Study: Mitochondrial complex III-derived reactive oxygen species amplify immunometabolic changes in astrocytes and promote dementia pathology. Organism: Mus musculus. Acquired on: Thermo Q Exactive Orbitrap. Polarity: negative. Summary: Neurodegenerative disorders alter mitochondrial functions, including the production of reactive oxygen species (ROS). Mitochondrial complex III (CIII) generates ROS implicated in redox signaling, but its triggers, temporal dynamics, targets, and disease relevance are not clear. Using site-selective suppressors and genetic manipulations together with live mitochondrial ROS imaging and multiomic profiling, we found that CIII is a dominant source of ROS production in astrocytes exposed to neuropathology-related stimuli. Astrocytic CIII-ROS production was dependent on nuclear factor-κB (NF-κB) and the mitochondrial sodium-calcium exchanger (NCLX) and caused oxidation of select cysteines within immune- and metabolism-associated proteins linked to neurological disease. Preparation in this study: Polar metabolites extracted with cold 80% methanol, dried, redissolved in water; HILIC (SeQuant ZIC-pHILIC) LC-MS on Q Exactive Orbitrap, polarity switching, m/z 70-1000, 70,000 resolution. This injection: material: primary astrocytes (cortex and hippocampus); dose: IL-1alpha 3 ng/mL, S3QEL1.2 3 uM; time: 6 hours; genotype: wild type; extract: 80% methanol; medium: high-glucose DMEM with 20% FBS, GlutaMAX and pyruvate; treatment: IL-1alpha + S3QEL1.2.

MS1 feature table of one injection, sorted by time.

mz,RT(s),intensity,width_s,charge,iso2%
517.042,268,3.0e4,24,-,-
172.098,269,4.2e5,22,-,-
411.007,269,3.7e5,22,1,34
229.050,269,3.0e4,22,-,-
495.060,269,3.0e4,26,-,-
457.034,270,1.5e5,23,1,-
473.007,270,5.2e4,21,-,-
101.061,273,1.7e5,43,-,-
173.101,273,4.3e4,19,-,-
263.044,276,4.1e5,18,1,33
227.067,276,2.4e5,17,1,-
287.088,276,1.1e5,18,-,-
183.066,276,3.2e4,21,-,-
290.063,277,1.0e5,17,-,-
105.019,282,6.9e4,9,-,-
159.015,282,3.2e4,167,-,-
255.992,283,4.0e4,13,-,-
122.025,285,3.4e5,17,-,-
158.082,290,3.0e5,21,1,-
185.045,290,3.3e4,20,-,-
464.301,292,4.2e4,27,1,-
220.065,294,6.9e4,17,-,-
128.018,294,4.2e4,19,-,-
131.071,296,1.2e5,20,-,-
242.013,306,3.2e4,17,-,-
122.025,309,3.3e5,19,-,-
188.093,309,9.0e4,16,-,-
149.028,309,5.0e4,16,-,-
249.063,314,1.7e5,19,1,-
134.061,316,8.0e4,15,-,-
200.033,316,7.0e4,15,1,-
238.007,316,3.9e4,13,-,-
263.028,317,1.1e5,13,1,-
236.009,317,1.0e5,13,-,-
282.036,317,2.9e4,15,-,-
260.054,318,8.7e4,15,-,-
188.035,326,1.2e5,15,-,-
138.987,326,5.6e4,283,-,-
122.025,328,3.4e5,24,-,-
158.910,328,7.1e4,21,-,-
174.023,328,5.5e4,29,-,-
280.091,328,3.3e4,15,-,-
112.922,328,3.1e4,32,-,-
141.011,328,3.0e4,17,-,-
105.019,329,7.8e4,57,-,-
234.065,329,3.2e4,13,-,-
234.080,334,2.6e5,15,1,5
194.046,337,8.1e4,19,-,-
122.025,338,3.3e5,8,-,-
204.970,338,8.5e4,123,-,-
107.036,338,4.1e4,5,-,-
173.104,338,3.1e4,158,-,-
186.113,341,3.0e4,17,-,-
146.028,342,7.9e4,13,-,-
113.049,343,4.0e4,12,-,-
202.051,345,2.3e5,16,1,-
176.039,345,1.1e5,17,-,-
286.974,345,4.2e4,117,-,-
199.097,345,3.3e4,17,-,-
144.066,346,1.4e5,22,-,-
328.151,346,6.1e4,12,-,-
340.987,346,4.9e4,94,-,-
195.114,347,7.4e4,13,-,-
122.025,349,3.3e5,7,-,-
220.944,349,3.9e4,120,-,-
181.009,351,2.7e5,180,-,-
328.984,351,5.6e4,99,-,-
203.002,351,2.9e4,15,-,-
422.990,353,2.9e4,74,-,-
147.066,354,2.0e5,16,1,-
234.976,358,4.4e4,72,-,-
116.972,359,3.3e5,121,-,-
303.083,362,7.4e4,15,-,-
133.992,362,6.4e4,15,-,-
325.065,362,4.3e4,13,-,-
279.039,363,2.7e5,15,1,36
306.058,363,9.2e4,16,-,-
262.955,365,4.3e4,111,-,-
246.981,366,1.4e5,118,-,-
143.991,366,1.3e5,109,-,-
118.969,366,1.1e5,117,-,-
227.997,366,4.3e4,16,-,-
122.025,367,3.4e5,21,-,-
99.006,367,2.7e5,359,-,-
195.088,367,7.9e4,23,-,-
177.023,369,2.6e5,15,1,6
144.103,369,7.4e4,16,-,-
138.056,369,4.6e4,19,-,-
165.077,370,2.4e5,15,1,-
281.054,370,1.0e5,15,-,-
151.061,370,7.5e4,15,-,-
178.978,370,4.5e4,118,-,-
283.051,370,3.1e4,13,-,-
245.078,371,2.0e5,15,1,-
225.098,371,9.4e4,17,-,-
305.099,371,6.5e4,15,-,-
212.002,371,4.0e4,16,-,-
381.005,371,3.4e4,58,-,-
514.673,373,6.8e4,28,2,-
193.062,373,2.9e4,16,-,-
258.984,374,5.6e4,106,-,-
122.025,377,3.4e5,9,-,-
220.009,379,1.3e5,15,-,-
194.987,379,4.5e4,13,-,-
171.008,379,4.5e4,13,-,-
217.034,381,2.6e5,13,1,-
192.990,381,1.2e5,15,-,-
321.019,381,8.1e4,15,-,-
343.037,381,4.1e4,49,-,-
293.052,381,3.9e4,11,-,-
274.993,381,3.3e4,16,-,-
217.022,381,3.3e4,13,-,-
299.037,382,1.2e5,15,1,-
157.013,382,6.1e4,16,-,-
359.046,382,5.8e4,13,-,-
366.033,382,4.5e4,63,-,-
381.028,382,4.0e4,16,-,-
367.028,382,3.2e4,50,-,-
136.028,382,3.0e4,15,-,-
277.043,382,3.0e4,15,-,-
500.657,383,4.8e4,25,2,-
143.916,385,3.3e4,52,-,-
365.031,386,2.3e5,62,-,-
242.013,386,5.2e4,20,-,-
222.044,386,4.9e4,13,-,-
425.040,386,3.2e4,41,-,-
283.028,387,4.3e5,71,-,-
447.035,387,9.8e4,52,1,-
387.026,387,4.2e4,54,-,-
205.069,387,3.8e4,24,-,-
345.015,389,4.8e4,78,-,-
122.025,390,3.5e5,11,-,-
285.026,390,6.3e4,67,-,-
226.083,390,6.1e4,14,-,-
204.066,391,3.1e5,14,-,-
357.061,394,2.6e5,11,1,-
162.023,394,2.3e5,14,1,-
274.037,394,1.1e5,15,-,-
214.015,394,8.5e4,13,-,-
178.027,394,6.7e4,14,-,-
552.092,394,5.6e4,10,-,-
296.018,394,5.2e4,15,-,-
356.039,394,3.0e4,10,-,-
147.045,395,3.7e5,5,-,-
277.011,395,8.9e4,14,-,-
188.093,395,7.4e4,14,-,-
220.065,395,6.7e4,14,-,-
227.997,395,6.6e4,23,-,-
142.025,395,3.0e4,33,-,-
385.074,396,1.1e5,10,-,-
249.992,396,6.6e4,13,-,-
193.033,396,6.5e4,12,-,-
152.046,396,3.1e4,57,-,-
158.046,397,4.0e5,12,1,-
164.126,397,5.9e4,15,-,-
255.029,399,8.8e4,11,-,-
211.061,399,6.4e4,12,-,-
379.094,399,5.1e4,10,-,-
228.010,399,3.1e4,10,-,-
493.144,400,1.3e5,12,1,-
286.067,400,1.2e5,15,-,-
248.054,400,8.9e4,29,-,-
261.038,400,7.7e4,13,-,-
364.042,400,5.1e4,18,-,-
404.060,400,3.3e4,15,-,-
249.049,401,3.1e5,20,-,-
328.078,401,1.6e5,16,1,-
107.050,401,1.5e5,16,-,-
433.135,401,7.5e4,10,-,-
575.147,401,6.6e4,15,1,-
598.201,401,4.5e4,10,-,-
180.052,401,4.1e4,10,-,-
352.039,401,4.1e4,20,-,-
515.138,401,3.7e4,10,-,-
469.099,401,3.3e4,9,-,-
680.204,401,3.3e4,7,-,-
200.048,401,3.2e4,11,-,-
329.150,401,3.0e4,9,-,-
351.132,402,4.4e5,12,1,-
101.024,402,3.2e5,9,-,-
388.086,402,2.6e5,20,1,13
165.069,402,2.5e5,12,-,-
411.141,402,2.0e5,12,1,13
186.041,402,1.7e5,13,-,-
260.059,402,7.7e4,11,-,-
262.048,402,7.3e4,13,-,-
368.070,402,4.8e4,18,-,-
72.009,402,4.1e4,22,-,-
304.033,402,3.6e4,13,-,-
157.062,402,3.6e4,292,-,-
225.088,402,3.0e4,28,-,-
222.030,404,3.7e5,20,1,32
252.087,404,4.5e4,11,-,-
267.124,404,3.9e4,12,-,-
391.125,404,3.5e4,10,-,-
410.081,405,7.0e4,18,-,-
250.052,405,3.6e4,28,-,-
470.089,406,1.3e5,20,1,-
222.077,406,9.2e4,12,-,-
217.108,406,8.5e4,35,-,-
282.039,406,5.8e4,17,-,-
274.070,406,4.2e4,13,-,-
657.150,406,3.9e4,15,-,-
334.078,406,2.9e4,9,-,-
164.077,408,2.5e5,22,-,-
267.091,408,1.8e5,13,1,-
379.143,408,6.0e4,13,-,-
187.061,408,3.2e4,13,-,-
135.066,408,2.9e4,23,-,-
131.071,410,7.6e4,23,-,-
181.017,410,4.9e4,15,-,-
311.023,410,4.1e4,11,-,-
169.012,411,2.2e5,17,-,-
229.020,411,1.2e5,12,-,-
127.001,411,1.2e5,137,-,-
88.004,412,3.6e5,8,-,-
237.124,412,2.0e5,33,-,-
130.050,412,1.2e5,17,-,-
130.125,412,7.1e4,6,-,-
197.007,412,5.2e4,9,-,-
377.156,412,4.3e4,12,-,-
317.148,413,1.4e5,11,1,-
122.036,413,3.6e4,41,-,-
133.041,413,2.9e4,56,-,-
139.017,415,5.1e4,37,-,-
130.107,415,4.2e4,12,-,-
376.096,415,4.1e4,13,-,-
145.098,415,3.6e4,179,-,-
190.994,415,3.5e4,15,-,-
94.925,415,3.5e4,13,-,-
459.159,415,3.1e4,10,-,-
160.061,416,2.4e5,13,-,-
170.079,416,2.1e5,12,-,-
208.934,416,1.1e5,18,-,-
105.019,416,9.9e4,76,-,-
214.070,416,5.3e4,15,-,-
202.108,416,4.8e4,13,-,-
210.931,416,4.6e4,19,-,-
160.842,416,4.3e4,18,-,-
162.839,416,4.1e4,17,-,-
145.014,416,3.3e4,18,-,-
283.164,417,2.6e5,11,1,-
343.172,417,1.3e5,10,1,-
226.075,417,1.1e5,12,-,-
189.034,417,9.9e4,12,-,-
158.118,417,9.1e4,15,-,-
252.082,417,7.1e4,12,-,-
228.064,417,6.9e4,13,-,-
110.976,417,5.9e4,16,-,-
365.166,417,5.1e4,5,-,-
344.132,417,4.6e4,11,-,-
507.177,417,4.0e4,10,-,-
113.061,417,3.1e4,327,-,-
262.129,417,3.0e4,11,-,-
188.046,418,2.8e5,15,1,31
294.093,418,1.1e5,11,-,-
180.033,418,7.3e4,12,-,-
425.175,418,6.1e4,11,-,-
131.084,419,3.3e5,15,-,-
130.127,419,1.8e5,11,-,-
214.015,419,1.3e5,15,-,-
195.033,419,5.6e4,12,-,-
170.833,419,5.3e4,30,-,-
134.036,419,3.0e4,72,-,-
130.097,421,9.4e4,15,-,-
168.836,421,4.1e4,29,-,-
285.089,421,3.9e4,8,-,-
157.014,421,3.2e4,6,-,-
131.093,422,1.6e5,7,-,-
156.912,422,1.3e5,11,-,-
128.072,422,7.0e4,24,-,-
130.098,422,6.6e4,17,-,-
130.074,422,5.9e4,12,-,-
158.910,422,5.5e4,16,-,-
153.994,422,5.1e4,13,-,-
151.007,422,5.1e4,16,-,-
189.971,422,3.7e4,13,-,-
235.997,422,3.2e4,13,-,-
201.053,423,1.1e5,12,-,-
225.098,423,7.9e4,12,-,-
274.024,423,5.7e4,13,-,-
356.027,423,4.7e4,11,-,-
203.050,423,3.6e4,8,-,-
112.922,423,3.5e4,16,-,-
296.171,423,3.1e4,11,-,-
133.050,424,2.3e5,16,1,-
190.051,424,4.8e4,18,-,-
207.077,425,8.1e4,13,-,-
160.007,425,3.7e4,16,-,-
142.996,425,3.1e4,30,-,-
216.990,425,2.9e4,6,-,-
176.093,427,3.0e5,13,1,-
146.082,427,1.1e5,15,-,-
219.101,427,6.5e4,13,-,-
240.085,427,4.9e4,22,-,-
371.179,427,3.0e4,12,-,-
117.056,428,2.6e5,21,-,-
322.077,428,1.9e5,17,1,-
382.109,428,1.9e5,13,1,-
276.062,428,1.3e5,13,-,-
382.096,428,1.1e5,12,1,-
130.051,428,1.1e5,21,-,-
303.081,428,9.0e4,10,-,-
316.080,428,7.1e4,12,-,-
459.196,428,6.6e4,9,-,-
322.088,428,6.1e4,13,-,-
445.199,428,4.8e4,11,-,-
360.115,428,4.0e4,12,-,-
464.098,428,3.8e4,12,-,-
358.065,428,3.8e4,12,-,-
398.083,428,3.1e4,10,-,-
300.094,429,9.3e4,12,-,-
464.113,429,5.6e4,12,-,-
321.080,429,4.9e4,18,-,-
338.062,429,3.8e4,11,-,-
404.091,429,3.4e4,10,-,-
122.025,430,4.1e5,54,-,-
244.099,430,5.0e4,18,-,-
278.058,430,3.6e4,12,-,-
134.047,432,2.8e5,17,-,-
349.076,432,6.0e4,15,-,-
168.041,432,4.2e4,17,-,-
175.061,432,3.3e4,20,-,-
138.031,433,4.8e4,285,-,-
357.101,433,3.3e4,16,-,-
180.030,433,3.2e4,64,-,-
188.056,433,3.0e4,18,-,-
154.062,435,4.0e4,21,-,-
130.047,436,1.2e5,9,-,-
218.054,436,8.6e4,12,-,-
300.057,436,4.4e4,13,-,-
180.041,436,3.5e4,17,-,-
251.091,436,3.2e4,9,-,-
130.127,438,1.4e5,14,-,-
567.186,438,3.8e4,14,-,-
485.183,438,3.3e4,10,-,-
174.077,438,3.2e4,22,-,-
283.164,439,2.2e5,15,1,-
294.093,439,1.2e5,12,-,-
343.172,439,1.0e5,12,1,-
227.092,439,8.0e4,13,-,-
82.954,439,5.6e4,15,-,-
149.045,439,5.3e4,16,-,-
330.057,439,4.8e4,22,-,-
376.096,439,4.0e4,15,-,-
334.086,439,3.1e4,10,-,-
132.091,440,3.8e5,15,1,-
354.102,440,3.2e5,20,1,13
425.175,440,5.7e4,12,-,-
252.083,440,5.1e4,13,-,-
412.060,440,5.0e4,18,-,-
507.178,440,4.8e4,12,-,-
370.076,440,4.0e4,18,-,-
139.017,440,4.0e4,10,-,-
176.039,440,3.9e4,10,-,-
436.105,441,1.6e5,34,1,16
131.093,441,1.4e5,6,-,-
141.022,441,3.7e4,41,-,-
452.078,441,3.4e4,29,-,-
589.181,441,3.3e4,6,-,-
215.065,442,1.7e5,22,-,-
148.007,442,1.3e5,14,-,-
190.043,442,8.9e4,18,-,-
414.110,442,4.8e4,25,1,-
600.111,442,3.5e4,15,-,-
519.110,442,3.1e4,14,-,-
178.978,444,5.8e4,125,-,-
194.046,444,3.1e4,14,-,-
156.912,445,1.7e5,6,-,-
158.910,445,9.0e4,6,-,-
112.922,445,4.4e4,9,-,-
141.011,445,4.0e4,125,-,-
496.113,445,3.5e4,30,1,-
578.116,445,2.9e4,13,-,-
112.040,446,1.9e5,29,-,-
169.062,446,1.7e5,13,-,-
518.107,446,9.6e4,34,-,-
208.061,446,3.2e4,15,-,-
190.072,449,2.9e5,14,1,-
225.024,449,6.2e4,14,-,-
147.047,449,4.2e4,18,-,-
367.028,449,3.0e4,20,-,-
162.042,450,6.2e4,20,-,-
381.005,450,3.4e4,15,-,-
447.034,453,9.3e4,17,1,-
263.053,455,3.8e4,12,-,-
427.097,456,1.2e5,22,1,-
509.100,456,6.4e4,22,1,-
203.071,456,3.4e4,14,-,-
326.124,458,9.4e4,14,1,-
591.103,458,2.9e4,17,-,-
196.028,459,1.7e5,13,-,-
225.064,459,9.8e4,16,-,-
178.018,459,6.9e4,15,-,-
143.054,459,3.4e4,23,-,-
170.997,459,3.0e4,43,-,-
216.087,460,3.9e5,15,1,-
122.025,460,3.7e5,20,-,-
345.094,460,2.1e5,18,1,-
256.059,460,2.0e5,18,-,-
